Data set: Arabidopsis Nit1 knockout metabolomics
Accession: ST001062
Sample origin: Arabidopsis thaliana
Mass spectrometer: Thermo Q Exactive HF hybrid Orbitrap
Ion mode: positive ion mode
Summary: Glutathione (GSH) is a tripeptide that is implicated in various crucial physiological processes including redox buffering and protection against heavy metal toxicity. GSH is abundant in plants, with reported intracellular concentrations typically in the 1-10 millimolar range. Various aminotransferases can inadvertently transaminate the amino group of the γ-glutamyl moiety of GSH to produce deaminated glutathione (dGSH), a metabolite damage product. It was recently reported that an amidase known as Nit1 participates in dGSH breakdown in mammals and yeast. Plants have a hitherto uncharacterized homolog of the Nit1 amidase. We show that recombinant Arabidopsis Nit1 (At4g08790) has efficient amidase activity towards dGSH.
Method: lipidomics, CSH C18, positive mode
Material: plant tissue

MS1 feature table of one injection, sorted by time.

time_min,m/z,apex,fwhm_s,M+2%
6.74,165.1276,5.9e5,4,-
6.74,700.6039,5.3e5,3,-
6.74,695.6142,1.5e6,4,-
6.75,682.6357,5.4e6,5,10
6.75,730.6512,1.3e6,4,-
6.75,886.6928,1.0e6,4,33
6.76,664.6035,1.1e6,4,7
6.77,869.5591,5.4e6,4,-
6.77,907.5959,4.1e6,4,19
6.77,191.0707,5.4e5,20,-
6.78,586.5415,2.1e6,3,10
6.78,366.2644,2.0e6,60,-
6.78,236.1679,1.7e6,45,-
6.78,551.5037,1.4e6,3,-
6.78,436.3427,9.9e5,25,-
6.79,324.2174,3.7e6,45,-
6.79,591.4970,2.6e6,3,-
6.79,893.5532,1.4e6,5,-
6.79,880.6289,9.1e5,3,-
6.79,686.6462,8.6e5,3,-
6.79,868.6778,2.5e6,7,-
6.79,617.6031,6.6e5,4,-
6.81,751.6393,1.8e6,4,11
6.82,553.4413,4.2e6,6,-
6.82,786.6765,2.0e6,3,16
6.82,693.5654,1.8e6,4,10
6.82,791.6323,1.3e6,3,13
6.82,814.7080,5.7e5,3,-
6.83,753.6169,1.2e6,4,19
6.83,800.6562,7.0e5,8,-
6.83,214.1057,5.5e5,24,-
6.83,748.6615,3.8e6,4,16
6.83,688.6095,8.2e5,5,-
6.83,776.6935,6.2e5,4,-
6.84,141.0006,3.8e6,5,-
6.85,612.5572,3.5e6,4,-
6.85,617.5127,2.4e6,4,10
6.85,131.1631,1.4e6,2,-
6.85,552.4332,6.4e5,6,-
6.86,784.6615,2.5e6,4,-
6.86,894.6203,2.4e6,5,22
6.86,749.6238,1.6e6,4,-
6.86,767.6339,5.8e5,3,-
6.86,695.6143,8.4e5,4,-
6.86,188.0551,6.3e5,45,-
6.86,790.6201,6.1e5,6,-
6.87,191.1069,2.6e6,4,-
6.87,842.6648,2.2e6,4,-
6.87,916.6029,8.3e5,6,16
6.87,665.6287,7.4e5,4,-
6.87,699.6432,7.2e5,5,-
6.87,922.2923,7.1e5,3,80
6.88,163.1331,1.8e6,72,-
6.88,236.0742,9.3e5,62,-
6.89,737.6223,3.6e6,4,15
6.89,714.6563,2.8e6,4,14
6.89,424.7942,2.4e6,6,-
6.89,664.6254,1.7e6,4,-
6.89,760.6989,1.5e6,4,23
6.89,686.6079,7.7e5,4,-
6.89,694.6130,6.2e5,3,-
6.90,617.6030,2.8e6,3,9
6.90,638.6090,1.5e6,4,11
6.90,848.5815,1.3e6,5,-
6.90,675.6065,1.0e6,3,17
6.90,869.5594,9.1e5,7,-
6.90,660.5918,7.2e5,4,-
6.90,635.6139,6.1e5,4,-
6.92,857.6284,1.3e6,4,-
6.92,853.6768,7.4e5,4,-
6.93,214.0742,5.8e5,26,-
6.94,850.6755,1.4e6,4,90
6.94,656.6199,9.0e5,3,-
6.94,682.6363,6.6e5,4,-
6.94,828.6941,1.0e6,4,22
6.94,805.6118,6.6e5,3,-
6.96,901.5491,2.2e6,4,28
6.96,887.5696,1.0e6,4,23
6.96,411.7863,7.0e5,4,-
6.99,301.1414,4.9e6,27,-
6.99,413.2667,1.2e6,19,-
6.99,666.6053,9.2e5,4,-
7.00,141.0006,3.9e6,8,-
7.02,648.5362,1.0e6,4,16
7.03,826.6335,4.5e6,3,14
7.03,821.6799,4.3e6,4,18
7.03,844.7560,1.6e6,4,22
7.03,848.6171,1.3e6,3,-
7.03,906.7015,8.9e5,3,-
7.04,156.1134,1.0e6,59,-
7.04,882.6444,8.7e5,4,23
7.04,884.7197,5.6e5,3,-
7.05,822.6002,2.9e6,4,14
7.05,868.6810,1.7e6,4,16
7.05,844.5815,1.0e6,4,8
7.05,887.5689,6.5e5,4,-
7.06,880.6860,1.7e6,4,-
7.06,858.7044,1.6e6,6,-
7.06,806.5346,1.3e6,6,-
7.07,141.0006,3.9e6,6,-
7.07,214.1020,1.2e6,10,-
7.09,679.6189,2.5e6,4,17
7.09,737.6224,1.4e6,4,-
7.09,859.7072,8.8e5,6,-
7.09,732.6664,6.9e5,8,-
7.09,760.6980,6.2e5,3,-
7.11,789.6163,2.9e6,3,20
7.11,750.6275,1.4e6,4,-
7.11,617.6030,9.7e5,4,-
7.11,812.6924,7.4e5,3,-
7.11,767.6353,6.6e5,3,-
7.12,803.5969,3.5e6,6,20
7.12,131.1630,1.4e6,2,-
7.12,746.6100,1.0e6,3,-
7.12,826.6726,7.7e5,5,20
7.12,638.5888,5.6e5,4,-
7.13,203.1797,1.0e6,5,-
7.13,750.6908,8.2e5,6,-
7.13,475.4307,6.4e5,6,-
7.14,434.8255,7.6e5,5,-
7.15,217.1952,8.1e5,7,-
7.15,543.4934,6.5e5,5,-
7.15,285.2581,6.3e5,7,-
7.15,189.1640,5.9e5,5,-
7.15,421.3834,5.7e5,4,-
7.16,353.3208,5.3e5,5,-
7.17,828.7613,4.2e6,5,19
7.17,697.6295,2.4e6,4,12
7.17,827.7401,1.1e6,4,-
7.17,407.3677,9.0e5,8,-
7.17,845.6278,1.8e6,3,18
7.17,478.3899,1.1e6,9,-
7.17,191.0706,7.2e5,3,-
7.17,730.6523,6.0e5,4,-
7.18,470.4364,1.9e6,3,-
7.18,818.2268,9.6e5,4,-
7.18,819.2267,8.2e5,3,40
7.21,840.6730,3.3e6,4,18
7.21,810.6775,2.4e6,4,-
7.21,448.8411,2.0e6,3,-
7.21,131.1625,1.9e6,11,-
7.21,896.6745,1.8e6,4,-
7.21,666.6400,1.6e6,3,-
7.21,214.1022,1.3e6,2,-
7.21,425.8018,1.1e6,5,-
7.21,764.6361,9.8e5,4,-
7.21,597.4672,8.1e5,2,-
7.21,271.2424,7.5e5,7,-
7.21,529.4042,6.6e5,3,-
7.21,1056.2773,5.9e5,3,74
7.21,638.5883,5.6e5,2,-
7.22,765.6176,5.2e6,3,18
7.22,640.6243,1.7e6,3,-
7.22,852.6481,7.4e5,2,-
7.22,886.6525,5.7e5,2,-
7.22,709.6547,5.4e5,3,-
7.23,593.2765,9.9e5,3,-
7.23,896.5626,6.7e5,3,-
7.24,159.0113,8.0e5,65,-
7.24,708.6505,1.1e6,5,-
7.24,909.5276,8.3e5,6,-
7.24,841.9365,8.0e5,3,-
7.25,218.1471,5.3e6,5,-
7.25,870.5637,1.8e6,4,-
7.25,856.5498,1.6e6,5,-
7.25,812.5598,1.5e6,4,-
7.25,840.9536,1.3e6,3,-
7.25,872.0273,1.3e6,3,-
7.25,784.5489,1.2e6,5,-
7.26,828.6388,1.5e6,4,-
7.26,871.0976,1.1e6,5,-
7.26,218.6421,5.6e5,5,-
7.27,304.2091,1.0e6,7,-
7.27,426.3037,9.6e5,8,-
7.28,879.7272,7.7e5,4,-
7.28,828.6906,2.0e6,4,-
7.28,865.5146,7.8e5,4,-
7.28,978.7531,7.6e5,3,-
7.28,998.7445,7.3e5,3,-
7.29,800.7283,1.6e6,5,-
7.29,850.5986,1.5e6,6,-
7.29,407.3679,6.6e5,6,-
7.31,868.6458,1.2e6,2,-
7.31,188.0550,6.5e5,9,-
7.31,549.4877,5.7e5,3,-
7.31,882.6443,3.1e6,3,27
7.31,620.5771,2.4e6,3,-
7.31,425.8019,1.6e6,6,-
7.31,816.7241,1.6e6,4,22
7.31,214.0805,1.2e6,6,-
7.31,828.7609,8.5e5,4,-
7.31,704.6168,7.8e5,4,-
7.31,697.6289,5.5e5,5,-
7.32,720.6300,5.9e5,4,-
7.33,805.6846,2.3e6,4,23
7.33,216.0950,8.2e5,8,-
7.35,920.7173,1.3e6,3,-
7.35,302.1448,7.1e5,6,-
7.36,810.6794,2.2e6,4,-
7.36,898.7354,2.1e6,6,19
